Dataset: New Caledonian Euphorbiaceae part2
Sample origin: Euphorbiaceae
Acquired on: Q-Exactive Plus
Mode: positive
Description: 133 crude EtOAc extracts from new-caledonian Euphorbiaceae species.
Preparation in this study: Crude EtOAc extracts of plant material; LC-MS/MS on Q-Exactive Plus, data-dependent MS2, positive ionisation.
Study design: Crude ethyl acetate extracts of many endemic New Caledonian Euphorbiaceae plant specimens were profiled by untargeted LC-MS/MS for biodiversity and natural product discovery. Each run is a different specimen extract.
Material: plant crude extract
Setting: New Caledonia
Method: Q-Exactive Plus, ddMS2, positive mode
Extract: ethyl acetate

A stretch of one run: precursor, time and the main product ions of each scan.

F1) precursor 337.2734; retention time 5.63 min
55.0549/25, 57.0342/29, 67.0548/66, 69.0705/53
81.0704/100, 83.0860/39, 93.0702/20, 95.0859/100
97.1016/25, 107.0857/20, 109.1014/58, 121.1013/22
123.1169/28, 133.1012/15

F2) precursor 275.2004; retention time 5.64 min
81.0704/43, 91.0547/43, 93.0703/35, 95.0859/33
105.0702/75, 107.0859/30, 119.0857/88, 131.0855/34
133.1013/100, 145.1012/39, 147.1169/63, 159.1168/29
161.0961/29, 275.2005/79

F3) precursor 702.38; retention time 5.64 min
347.0945/8, 539.3191/100, 540.3226/50, 541.3258/4
702.3751/56

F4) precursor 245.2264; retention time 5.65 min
67.0549/43, 81.0704/59, 93.0704/45, 95.0859/70
107.0859/47, 109.1015/38, 119.0857/53, 121.1013/76
133.1012/62, 147.1168/62, 161.1325/96, 163.1483/48
175.1482/48, 245.2265/100

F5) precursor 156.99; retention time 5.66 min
74.9381/31, 78.9975/6, 92.9485/10, 97.0080/11
106.9922/31, 115.9643/100, 125.0026/35, 133.9747/17

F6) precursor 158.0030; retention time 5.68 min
55.9351/6, 74.9381/25, 76.9335/11, 78.9975/18
92.9485/7, 97.0080/32, 102.0917/7, 106.9922/95
115.9643/65, 117.9597/36, 125.0026/100, 128.9509/10
133.9746/11, 135.9700/6

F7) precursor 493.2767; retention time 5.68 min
137.0597/3, 313.1372/17, 391.2086/100, 392.2127/15
409.2175/5

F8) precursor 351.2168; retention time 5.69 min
67.0549/11, 69.0705/11, 79.0548/7, 81.0704/17
93.0703/13, 95.0495/9, 95.0859/9, 107.0858/10
111.0443/15, 121.1015/7, 133.1013/9, 137.0597/100
147.1167/8, 151.1117/10

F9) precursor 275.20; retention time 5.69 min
67.0547/40, 79.0548/39, 81.0703/55, 91.0546/59
93.0702/44, 95.0859/42, 105.0702/100, 107.0493/48
107.0859/50, 119.0856/97, 133.1011/100, 145.1013/45
147.1167/76, 275.1999/93

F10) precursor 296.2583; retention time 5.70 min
57.0706/100, 67.0548/29, 69.0705/16, 71.0861/85
81.0704/59, 93.0702/16, 95.0860/28, 109.1017/16
121.1012/29, 123.0808/15, 123.1168/20, 135.1167/13
141.1272/50, 183.1381/29

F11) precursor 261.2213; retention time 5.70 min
67.0548/43, 79.0547/48, 81.0703/79, 93.0703/100
95.0859/75, 107.0858/90, 109.1013/41, 121.1013/95
135.1167/76, 149.1324/51, 161.1325/40, 163.1480/48
243.2104/60, 261.2209/61

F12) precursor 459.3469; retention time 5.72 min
95.0859/78, 107.0859/57, 109.1014/53, 121.1014/71
133.1013/64, 135.1169/66, 147.1169/62, 161.1324/57
163.1481/100, 165.1275/51, 175.1481/49, 179.1431/57
187.1481/48, 259.2057/57

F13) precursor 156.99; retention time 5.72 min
74.9381/31, 78.9976/6, 92.9486/9, 97.0080/10
106.9923/32, 115.9644/100, 125.0027/33, 133.9748/17

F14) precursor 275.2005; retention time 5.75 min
67.0549/34, 69.0705/30, 79.0547/34, 81.0704/48
91.0546/51, 93.0703/40, 105.0702/99, 107.0494/31
107.0858/42, 119.0857/100, 133.1012/88, 147.1168/57
149.0959/38, 275.2005/78

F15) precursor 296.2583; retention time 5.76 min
55.0186/36, 57.0706/77, 67.0548/83, 69.0705/100
71.0861/42, 81.0703/97, 83.0860/58, 93.0704/66
95.0859/88, 107.0857/62, 109.1014/56, 121.1012/59
135.1168/61, 153.1273/77

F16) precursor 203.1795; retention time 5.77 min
69.0706/13, 81.0704/25, 84.9602/39, 93.0703/16
95.0860/56, 105.0703/39, 107.0858/29, 109.1015/36
119.0857/38, 121.1013/21, 133.1012/37, 147.1168/86
161.1326/27, 203.1795/100

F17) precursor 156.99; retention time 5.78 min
74.9381/30, 78.9975/5, 92.9485/10, 97.0080/8
106.9922/25, 115.9643/100, 125.0026/28, 133.9747/16

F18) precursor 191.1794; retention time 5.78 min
55.0549/13, 69.0705/25, 81.0704/19, 83.0860/31
93.0703/29, 95.0859/70, 97.1015/20, 105.9632/15
107.0858/64, 109.1014/58, 121.1013/100, 135.1168/99
149.1325/26, 191.1794/87

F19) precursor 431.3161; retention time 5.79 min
81.0704/41, 93.0702/43, 95.0860/100, 107.0859/86
109.1014/70, 119.0858/52, 121.1015/82, 133.1012/62
135.1170/53, 145.1013/39, 147.1169/96, 159.1168/41
161.1326/39, 165.0551/61

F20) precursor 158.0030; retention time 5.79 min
55.9351/7, 74.9381/27, 76.9335/13, 78.9975/19
92.9485/9, 97.0079/28, 102.0918/8, 106.9922/95
115.9643/74, 117.9597/41, 125.0026/100, 128.9509/9
133.9747/12, 135.9699/7

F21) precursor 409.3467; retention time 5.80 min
95.0859/71, 107.0858/50, 109.1015/41, 121.1014/51
133.1013/32, 135.1169/29, 147.1167/29, 149.1325/61
163.1481/43, 175.1481/42, 177.1638/82, 189.1638/31
203.1794/100, 205.1587/59

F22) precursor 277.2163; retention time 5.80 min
67.0548/57, 69.0704/25, 79.0547/53, 81.0703/71
83.0860/24, 93.0702/100, 95.0858/57, 107.0857/81
109.1014/35, 121.1013/66, 133.1012/27, 135.1168/84
149.1323/39, 277.2159/65

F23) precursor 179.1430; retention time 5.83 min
55.0549/23, 67.0549/90, 79.0548/65, 81.0704/100
83.0497/37, 91.0546/49, 93.0703/48, 95.0859/90
97.0652/43, 105.0702/32, 119.0857/42, 133.1012/30
161.1324/26, 179.1429/78

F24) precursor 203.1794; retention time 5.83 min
69.0705/13, 81.0704/31, 84.9602/32, 91.0547/13
95.0859/50, 105.0702/49, 107.0858/26, 109.1015/40
119.0856/40, 121.1013/22, 133.1012/44, 147.1168/94
161.1324/28, 203.1794/100

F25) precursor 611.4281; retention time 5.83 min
317.2088/100, 318.2086/4, 335.2069/90, 336.2086/13
353.2199/17

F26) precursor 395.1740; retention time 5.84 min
98.0969/100, 159.0113/3, 182.1541/16, 191.0011/5
311.1173/53, 312.1195/4, 335.2079/11

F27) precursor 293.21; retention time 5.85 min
55.0550/37, 67.0549/37, 69.0705/64, 79.0548/35
81.0703/50, 83.0860/42, 93.0704/68, 95.0859/38
105.0701/35, 107.0494/100, 107.0855/36, 119.0855/35
163.1115/61, 293.2112/35

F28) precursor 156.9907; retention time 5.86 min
74.9381/30, 78.9976/4, 92.9485/10, 97.0080/7
106.9923/23, 115.9643/100, 125.0027/24, 133.9747/16

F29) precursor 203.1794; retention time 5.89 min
69.0705/10, 81.0703/25, 84.9601/31, 93.0702/10
95.0859/53, 105.0702/33, 107.0858/29, 109.1014/38
119.0857/32, 121.1014/21, 133.1012/34, 147.1167/60
161.1323/27, 203.1793/100

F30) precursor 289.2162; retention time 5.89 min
81.0704/32, 93.0704/22, 95.0859/53, 107.0857/53
109.1015/41, 119.0858/24, 121.1013/46, 133.1011/28
135.1169/54, 147.1168/57, 149.1324/54, 161.1325/40
187.1483/22, 243.2105/100

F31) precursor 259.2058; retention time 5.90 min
64.0544/51, 81.0704/44, 95.0859/44, 105.0702/89
119.0857/48, 131.0856/50, 133.1011/50, 145.1013/47
147.1169/85, 159.1169/61, 161.1328/64, 173.1326/50
185.1330/53, 259.2050/100

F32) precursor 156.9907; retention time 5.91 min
74.9380/31, 78.9975/4, 92.9484/9, 97.0079/7
106.9922/22, 115.9642/100, 125.0026/22, 133.9746/17

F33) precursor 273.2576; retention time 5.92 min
69.0704/35, 81.0703/28, 95.0858/35, 107.0857/27
109.1014/34, 121.1013/25, 135.1168/21, 149.1323/42
161.1324/16, 163.1479/100, 177.1633/16, 191.1792/17
217.1952/14, 273.2571/17

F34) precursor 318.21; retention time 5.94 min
50.9213/6, 65.0076/8, 81.0701/10, 95.0857/8
102.0105/8, 108.8554/7, 109.1017/10, 183.9390/8
318.2102/100

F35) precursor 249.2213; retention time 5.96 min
55.0550/38, 67.0549/75, 69.0706/84, 81.0341/100
81.0704/82, 83.0498/37, 93.0704/41, 95.0496/64
95.0860/47, 107.0859/37, 109.1015/35, 133.1013/43
151.1119/61, 249.2215/43

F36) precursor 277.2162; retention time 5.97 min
55.0550/32, 67.0549/68, 69.0705/55, 79.0548/67
81.0341/61, 81.0705/73, 93.0703/100, 95.0496/56
95.0860/47, 105.0703/31, 107.0859/64, 119.0856/30
151.1118/38, 277.2161/50

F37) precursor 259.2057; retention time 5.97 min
81.0704/31, 93.0704/28, 95.0858/33, 105.0702/45
119.0859/42, 133.1014/36, 145.1015/28, 147.1167/43
157.1010/34, 161.1322/44, 171.1176/33, 185.1325/28
241.1950/30, 259.2055/100

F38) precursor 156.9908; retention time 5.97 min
74.9382/30, 78.9976/4, 92.9486/10, 97.0080/7
106.9923/22, 115.9644/100, 125.0028/24, 133.9748/17

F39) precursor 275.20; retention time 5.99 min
81.0704/44, 91.0544/50, 97.0651/55, 105.0701/86
119.0858/69, 131.0857/68, 133.1013/64, 145.1011/59
147.1168/55, 173.0961/63, 191.1430/51, 229.1953/61
257.1898/60, 275.2001/100

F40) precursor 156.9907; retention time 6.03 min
74.9381/31, 78.9975/4, 92.9485/10, 97.0080/7
106.9922/20, 115.9643/100, 125.0026/21, 133.9747/16

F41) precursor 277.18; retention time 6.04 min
67.0549/36, 69.0705/30, 79.0547/51, 81.0704/55
93.0703/100, 95.0860/31, 105.0702/24, 107.0858/58
119.0856/20, 121.1013/30, 133.1013/22, 135.1169/26
137.0597/87, 147.1168/23

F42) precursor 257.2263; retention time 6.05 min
81.0705/24, 95.0860/41, 105.0703/14, 107.0860/17
109.1016/39, 121.1015/15, 135.1170/32, 147.1169/30
149.1326/27, 161.1326/36, 175.1482/35, 187.1481/20
201.1638/39, 257.2264/100

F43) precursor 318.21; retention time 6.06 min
67.0547/16, 79.0543/15, 81.0703/100, 93.0701/18
95.0859/41, 107.0858/19, 109.1012/14, 119.0853/15
133.1009/18, 145.1011/17, 147.1169/18, 149.1327/17
199.1328/49, 318.2104/39

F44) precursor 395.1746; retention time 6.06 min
96.0811/3, 98.0968/100, 99.1001/3, 182.1539/15
311.1171/51, 312.1192/3

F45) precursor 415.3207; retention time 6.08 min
81.0704/60, 95.0859/100, 107.0857/60, 109.1015/84
119.0857/52, 121.1014/79, 123.1167/42, 133.1009/42
135.1166/50, 147.1167/54, 161.1326/58, 163.1485/40
191.1790/73, 203.1794/35

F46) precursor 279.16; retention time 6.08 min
57.0706/11, 67.0549/15, 69.0705/6, 71.0862/6
81.0704/22, 93.0702/6, 95.0860/17, 107.0857/4
109.1015/8, 121.1015/5, 123.1169/4, 147.1172/4
149.0233/100, 150.0267/4

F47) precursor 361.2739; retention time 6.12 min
69.0705/21, 81.0704/21, 95.0860/40, 107.0859/34
109.0650/26, 109.1015/40, 121.1013/35, 123.0807/100
123.1171/27, 133.1011/20, 135.1170/21, 147.1168/22
159.1166/25, 173.1324/43

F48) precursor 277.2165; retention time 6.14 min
55.0550/22, 67.0549/35, 69.0704/27, 79.0547/45
81.0704/61, 93.0703/100, 95.0860/39, 107.0858/56
109.1014/28, 121.1014/43, 135.1169/43, 137.0597/82
147.1168/23, 277.2162/22

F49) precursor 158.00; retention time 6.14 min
74.9381/38, 76.9335/19, 78.9975/16, 92.9485/13
94.9440/6, 97.0080/26, 102.0917/11, 106.9922/81
115.9643/100, 117.9597/56, 125.0026/83, 128.9508/7
133.9747/17, 135.9701/8

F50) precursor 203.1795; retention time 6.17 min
69.0706/10, 81.0704/34, 84.9600/22, 93.0702/14
95.0859/48, 105.0702/29, 107.0859/29, 109.1014/36
119.0857/27, 121.1014/20, 133.1012/39, 147.1167/68
161.1325/25, 203.1794/100

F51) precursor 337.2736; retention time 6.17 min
55.0549/33, 57.0343/28, 67.0549/60, 69.0705/53
79.0547/18, 81.0703/100, 83.0860/37, 93.0703/23
95.0859/92, 97.1014/24, 107.0858/24, 109.1014/60
121.1012/22, 123.1170/26

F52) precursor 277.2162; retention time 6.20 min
55.0549/24, 67.0548/53, 69.0705/27, 79.0547/59
81.0704/65, 93.0703/100, 95.0858/51, 107.0858/73
109.1014/28, 121.1013/55, 133.1012/23, 135.1168/63
149.1324/24, 277.2162/27

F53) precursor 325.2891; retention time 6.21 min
81.0703/48, 95.0860/75, 107.0858/52, 109.1014/65
119.0855/51, 121.1013/54, 123.1170/46, 135.1168/53
147.1167/47, 159.1169/38, 161.1322/43, 187.1481/55
201.1644/50, 325.2888/100

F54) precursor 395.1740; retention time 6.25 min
96.0812/3, 98.0967/100, 99.1000/3, 182.1539/17
215.1067/4, 311.1169/46, 312.1200/4

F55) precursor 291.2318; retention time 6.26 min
64.0472/31, 67.0548/32, 69.0705/25, 79.0547/53
81.0703/54, 93.0702/100, 95.0858/57, 107.0857/86
109.1015/24, 119.0855/20, 121.1012/66, 133.1011/29
135.1167/96, 149.1326/51

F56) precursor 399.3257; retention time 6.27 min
81.0703/40, 93.0702/20, 95.0858/100, 107.0858/41
109.1014/45, 119.0856/24, 121.1012/52, 123.1169/19
133.1011/25, 135.1168/58, 147.1167/33, 149.1323/42
161.1324/22, 191.1792/67

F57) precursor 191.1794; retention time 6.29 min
69.0705/25, 81.0703/12, 83.0861/16, 93.0704/20
95.0859/66, 97.1015/12, 105.9635/13, 107.0858/38
109.1014/33, 121.1014/70, 135.1169/60, 149.1325/21
163.0281/11, 191.1794/100

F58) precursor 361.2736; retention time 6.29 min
95.0859/56, 107.0858/49, 109.1014/56, 119.0857/41
121.1012/33, 123.0805/100, 133.1012/50, 137.0961/62
147.1167/42, 151.1116/56, 159.1168/33, 165.1273/33
173.1322/32, 311.2364/37

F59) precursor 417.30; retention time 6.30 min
81.0703/13, 85.0288/39, 93.0701/10, 95.0859/26
107.0857/16, 109.1014/20, 111.0442/100, 119.0856/13
121.1013/14, 123.1169/11, 133.1011/17, 135.1167/13
147.1167/12, 417.2994/39

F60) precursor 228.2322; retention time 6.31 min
57.0706/8, 67.0548/2, 69.0704/2, 71.0861/4
74.0607/3, 81.0702/2, 83.0859/2, 85.1017/2
88.0761/17, 95.0857/2, 102.0916/10, 109.1015/3
116.1071/3, 228.2320/100

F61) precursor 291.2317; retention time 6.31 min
67.0548/31, 69.0704/21, 79.0547/52, 81.0703/56
93.0703/100, 95.0859/45, 105.0702/17, 107.0858/78
109.1014/33, 119.0856/25, 121.1013/68, 133.1013/19
135.1168/76, 149.1323/46

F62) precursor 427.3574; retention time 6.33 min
81.0704/53, 95.0860/100, 107.0859/61, 109.1015/60
121.1014/66, 133.1013/42, 135.1168/48, 147.1168/41
149.1324/53, 163.1481/42, 175.1481/37, 177.1638/35
189.1637/68, 203.1795/63

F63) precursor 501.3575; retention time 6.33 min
81.0703/53, 95.0860/83, 107.0858/74, 109.1014/59
119.0858/49, 121.1013/66, 123.1170/48, 133.1013/70
135.1167/75, 147.1169/59, 159.1167/49, 161.1322/53
163.1481/100, 179.1429/55

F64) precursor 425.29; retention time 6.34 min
67.0549/51, 69.0706/37, 81.0704/95, 93.0703/41
95.0859/100, 107.0859/55, 109.1015/80, 119.0858/51
121.1015/68, 123.1171/39, 133.1012/48, 135.1170/52
149.1324/37, 161.1325/44

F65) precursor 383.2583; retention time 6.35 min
81.0704/51, 95.0860/51, 107.0859/38, 109.1014/43
121.1015/39, 123.1170/76, 137.1327/35, 159.1170/37
161.0961/63, 175.1480/40, 217.1589/39, 319.2417/43
337.2526/100, 365.2470/53

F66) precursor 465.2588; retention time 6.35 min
81.0705/3, 121.1014/3, 189.1641/3, 405.2400/100
406.2427/19, 425.1416/15, 443.1504/6

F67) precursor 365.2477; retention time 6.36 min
55.0550/52, 64.0374/33, 81.0704/47, 83.0497/100
91.0546/41, 95.0861/36, 107.0859/30, 119.0858/30
123.1170/59, 157.1012/32, 161.0962/99, 171.1168/31
337.2523/37, 365.2467/55

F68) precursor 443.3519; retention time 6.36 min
81.0704/61, 95.0859/87, 107.0858/58, 109.1015/86
119.0857/51, 121.1013/68, 123.1170/48, 133.1012/61
135.1168/57, 147.1168/59, 161.1322/50, 163.1481/54
165.1273/52, 243.2105/100

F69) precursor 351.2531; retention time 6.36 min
79.0548/49, 81.0704/58, 91.0547/47, 93.0703/95
95.0859/55, 105.0702/67, 107.0859/68, 119.0858/86
121.1014/64, 133.1013/82, 135.1169/72, 147.1168/94
161.1325/68, 259.2057/100

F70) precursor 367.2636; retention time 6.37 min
81.0704/67, 93.0703/82, 95.0860/70, 105.0703/56
107.0859/82, 109.1015/65, 119.0858/100, 121.1015/63
131.0857/63, 133.1013/84, 145.1011/94, 157.1013/63
159.1170/52, 161.0962/64

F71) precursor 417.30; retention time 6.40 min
69.0705/31, 81.0704/59, 93.0703/45, 95.0860/83
105.0701/36, 107.0859/65, 109.1015/100, 119.0857/34
121.1014/52, 123.1168/40, 133.1014/68, 135.1171/41
147.1170/38, 417.2980/35

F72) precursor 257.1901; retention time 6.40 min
93.0704/12, 107.0860/13, 109.1015/15, 119.0858/16
121.1014/100, 135.0805/21, 143.0855/14, 145.1012/15
157.1012/16, 173.1325/19, 199.1483/46, 213.1636/12
239.1792/12, 257.1898/48

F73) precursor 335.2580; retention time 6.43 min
57.0342/34, 67.0549/79, 69.0705/24, 79.0547/35
81.0704/100, 83.0860/20, 93.0703/52, 95.0859/95
105.0701/19, 107.0858/45, 109.1015/47, 121.1013/36
135.1168/41, 149.1324/22

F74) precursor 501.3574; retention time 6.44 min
95.0859/63, 107.0858/70, 109.1015/61, 121.1013/92
133.1011/64, 135.1167/58, 147.1167/52, 149.1322/51
159.1169/44, 161.1324/52, 163.1481/63, 165.1274/54
179.1429/100, 205.1586/57

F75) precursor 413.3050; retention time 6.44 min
81.0704/59, 95.0859/100, 107.0858/91, 109.1014/96
119.0857/56, 121.1012/98, 133.1013/73, 135.1167/59
145.1012/55, 147.1167/68, 159.1168/68, 161.0961/57
161.1322/65, 189.1272/49

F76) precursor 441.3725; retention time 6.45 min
81.0704/45, 93.0703/22, 95.0859/78, 107.0858/62
109.1014/100, 119.0857/32, 121.1013/52, 123.1169/34
125.0964/29, 133.1011/33, 135.1168/37, 147.1168/32
149.1325/28, 161.1322/28

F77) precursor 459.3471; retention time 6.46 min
81.0704/39, 83.0859/44, 95.0859/69, 99.0807/56
107.0857/57, 109.1014/71, 111.0809/38, 119.0857/54
121.1013/75, 127.0755/76, 129.0912/100, 133.1012/61
135.1168/46, 155.1065/87

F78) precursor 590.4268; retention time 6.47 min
57.0706/21, 65.0563/7, 71.0861/41, 85.1017/23
87.0444/12, 89.0602/100, 93.0701/6, 120.0810/8
121.0650/31, 133.0859/27, 147.0802/9, 165.0914/12
247.2054/25, 291.2314/13

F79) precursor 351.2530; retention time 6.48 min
81.0703/71, 93.0702/71, 95.0859/72, 105.0701/72
107.0858/67, 119.0856/96, 121.1014/67, 133.1011/88
135.1168/62, 145.1011/48, 147.1166/88, 159.1165/50
161.1322/69, 259.2052/100

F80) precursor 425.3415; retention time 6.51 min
69.0705/38, 81.0704/60, 95.0859/100, 107.0858/75
109.1014/82, 119.0856/47, 121.1014/88, 133.1011/57
135.1168/55, 147.1169/41, 149.1324/40, 177.1638/75
189.1637/96, 203.1793/79

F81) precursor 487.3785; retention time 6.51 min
69.0705/37, 81.0704/56, 83.0858/34, 93.0703/37
95.0859/100, 107.0858/82, 109.1014/98, 119.0856/34
121.1012/81, 123.1168/74, 133.1013/49, 135.1169/59
149.1328/40, 161.1323/72

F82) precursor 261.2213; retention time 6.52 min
67.0549/48, 79.0547/54, 81.0704/76, 93.0703/100
95.0859/67, 107.0858/82, 109.1014/35, 121.1013/87
135.1168/72, 149.1324/62, 161.1324/27, 163.1481/47
243.2106/51, 261.2211/62

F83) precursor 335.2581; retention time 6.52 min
57.0342/34, 67.0549/74, 79.0548/26, 81.0704/100
93.0703/46, 95.0859/94, 107.0858/39, 109.1014/50
121.1014/40, 123.1170/20, 133.1013/21, 135.1169/43
149.1324/30, 261.2211/20

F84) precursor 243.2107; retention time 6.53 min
81.0704/20, 95.0860/21, 109.1015/19, 121.1014/23
131.0857/23, 133.1013/25, 135.1169/20, 145.1013/26
147.1169/32, 159.1169/23, 161.1325/46, 173.1325/36
187.1481/23, 243.2108/100

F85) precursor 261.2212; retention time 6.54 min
67.0549/50, 79.0548/54, 81.0704/76, 93.0703/100
95.0860/66, 107.0859/78, 109.1015/33, 121.1014/86
133.1013/25, 135.1169/65, 149.1325/54, 163.1482/40
243.2108/38, 261.2212/44

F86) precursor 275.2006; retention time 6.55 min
67.0549/31, 69.0706/30, 81.0704/41, 91.0547/60
93.0704/28, 95.0860/30, 105.0702/100, 119.0858/85
131.0856/34, 133.1013/88, 145.1012/36, 147.1169/73
159.1170/33, 275.2008/51

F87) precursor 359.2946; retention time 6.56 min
81.0704/27, 95.0859/69, 107.0859/40, 109.1015/100
119.0857/25, 121.1013/52, 127.1119/40, 133.1012/37
135.1169/30, 147.1169/29, 161.1324/25, 189.1639/26
203.1796/22, 229.1951/22

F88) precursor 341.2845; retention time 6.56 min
69.0705/31, 81.0704/38, 83.0860/31, 95.0860/100
107.0859/59, 109.1015/60, 119.0857/35, 121.1014/75
133.1013/44, 135.1171/34, 147.1170/37, 161.1325/33
189.1639/56, 203.1794/30

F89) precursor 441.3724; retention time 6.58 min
81.0704/17, 95.0859/29, 107.0858/19, 109.1014/32
119.0857/15, 121.1013/22, 123.1169/11, 133.1012/13
135.1169/13, 147.1168/14, 149.1324/11, 161.1323/13
177.1637/10, 205.1586/100

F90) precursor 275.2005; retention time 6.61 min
67.0549/31, 81.0704/38, 91.0546/44, 93.0703/44
95.0859/37, 105.0702/76, 107.0858/43, 119.0857/74
121.1013/34, 133.1012/100, 145.1012/41, 147.1168/47
149.0961/43, 275.2003/65

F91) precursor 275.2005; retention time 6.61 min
81.0705/38, 91.0547/42, 93.0704/45, 95.0860/37
105.0703/74, 107.0859/39, 119.0858/80, 131.0858/31
133.1014/100, 145.1013/49, 147.1169/57, 149.0962/48
159.1170/33, 275.2007/100
